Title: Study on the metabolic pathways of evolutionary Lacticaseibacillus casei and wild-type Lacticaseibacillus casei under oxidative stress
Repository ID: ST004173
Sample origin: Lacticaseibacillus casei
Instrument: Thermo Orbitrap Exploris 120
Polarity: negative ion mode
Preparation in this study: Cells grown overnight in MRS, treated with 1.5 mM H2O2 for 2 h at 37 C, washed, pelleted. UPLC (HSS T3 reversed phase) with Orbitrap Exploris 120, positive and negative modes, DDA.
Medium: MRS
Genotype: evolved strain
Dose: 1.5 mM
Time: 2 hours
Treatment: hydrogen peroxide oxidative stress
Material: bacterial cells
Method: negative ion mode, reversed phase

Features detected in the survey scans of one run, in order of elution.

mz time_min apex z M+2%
130.940 7.36 7.8e5 - -
514.715 7.36 6.5e5 - -
296.870 7.36 6.2e5 - -
298.865 7.36 5.3e5 - -
332.827 7.36 1.6e6 - -
366.784 7.36 1.6e6 1 78
118.927 7.36 1.4e6 - -
337.862 7.36 7.4e5 - -
440.785 7.36 6.7e5 1 -
516.711 7.36 6.6e5 1 56
118.933 7.36 5.1e5 - -
100.929 7.36 5.1e5 - -
128.035 7.37 6.8e5 - -
189.932 7.37 5.2e5 - -
150.934 7.37 4.9e5 - -
176.859 7.37 1.2e6 - -
189.851 7.37 4.9e5 - -
174.864 7.38 3.1e6 - -
711.400 7.38 5.6e5 2 -
220.849 7.38 8.4e5 - -
362.875 7.38 6.4e5 - -
118.933 7.38 6.3e5 - -
98.939 7.39 2.7e6 - -
923.506 7.39 1.2e6 1 18
187.942 7.39 5.2e5 - -
731.398 7.39 4.6e5 2 -
709.328 7.39 4.9e5 2 -
717.381 7.39 4.7e5 2 -
231.932 7.40 2.0e6 - -
700.322 7.40 7.1e5 2 -
210.821 7.40 5.3e5 - -
322.887 7.40 1.5e6 - -
324.882 7.40 5.5e5 - -
118.933 7.41 9.7e5 - -
348.811 7.41 7.6e5 1 37
297.153 7.41 1.3e6 1 -
304.914 7.41 9.2e5 - -
146.961 7.41 8.2e5 - -
191.946 7.41 4.5e5 - -
164.927 7.42 6.7e5 - -
318.817 7.42 1.2e6 1 -
200.881 7.42 5.6e5 - -
300.806 7.43 7.9e5 1 -
257.857 7.43 7.5e5 - -
205.840 7.43 6.5e5 - -
170.833 7.43 1.4e6 - -
168.836 7.43 8.0e5 - -
236.858 7.43 7.0e5 - -
207.837 7.43 6.0e5 - -
172.830 7.43 9.4e5 - -
75.009 7.44 1.8e6 - -
390.747 7.44 5.1e5 - -
135.895 7.44 1.1e6 - -
153.869 7.45 1.3e6 - -
208.825 7.45 8.2e5 - -
155.866 7.45 7.4e5 - -
308.750 7.45 6.0e5 - -
136.892 7.45 2.9e6 - -
253.794 7.46 1.1e6 - -
132.900 7.46 5.5e5 - -
277.770 7.46 2.1e6 1 97
98.939 7.46 2.0e6 - -
241.793 7.46 1.0e6 - -
281.764 7.46 7.8e5 1 -
243.790 7.46 7.3e5 - -
301.728 7.46 5.8e5 - -
199.851 7.47 1.7e6 1 -
255.791 7.47 7.2e5 - -
222.830 7.47 4.8e5 - -
256.846 7.47 1.4e6 - -
161.914 7.47 8.8e5 - -
232.825 7.47 7.7e5 - -
438.686 7.47 5.5e5 - -
238.836 7.47 4.7e5 - -
236.817 7.48 3.2e6 - -
218.853 7.48 2.6e6 1 -
341.719 7.48 1.9e6 1 76
400.702 7.48 9.9e5 1 -
441.644 7.48 8.0e5 1 72
237.817 7.48 7.4e5 - -
244.849 7.48 5.7e5 - -
198.865 7.48 5.4e5 - -
116.035 7.48 4.5e5 - -
397.707 7.48 4.5e5 - -
399.701 7.48 2.1e6 - -
235.820 7.48 2.1e6 - -
299.776 7.48 1.6e6 - -
416.704 7.48 1.5e6 1 46
201.859 7.48 1.1e6 - -
314.785 7.48 1.1e6 - -
128.035 7.48 1.0e6 - -
338.761 7.48 6.3e5 - -
300.776 7.48 6.1e5 - -
101.024 7.49 1.4e6 - -
261.851 7.49 1.2e6 - -
162.982 7.50 8.2e5 - -
116.924 7.50 7.3e5 - -
101.934 7.50 2.4e6 - -
128.035 7.52 8.4e5 - -
131.035 7.53 4.7e5 - -
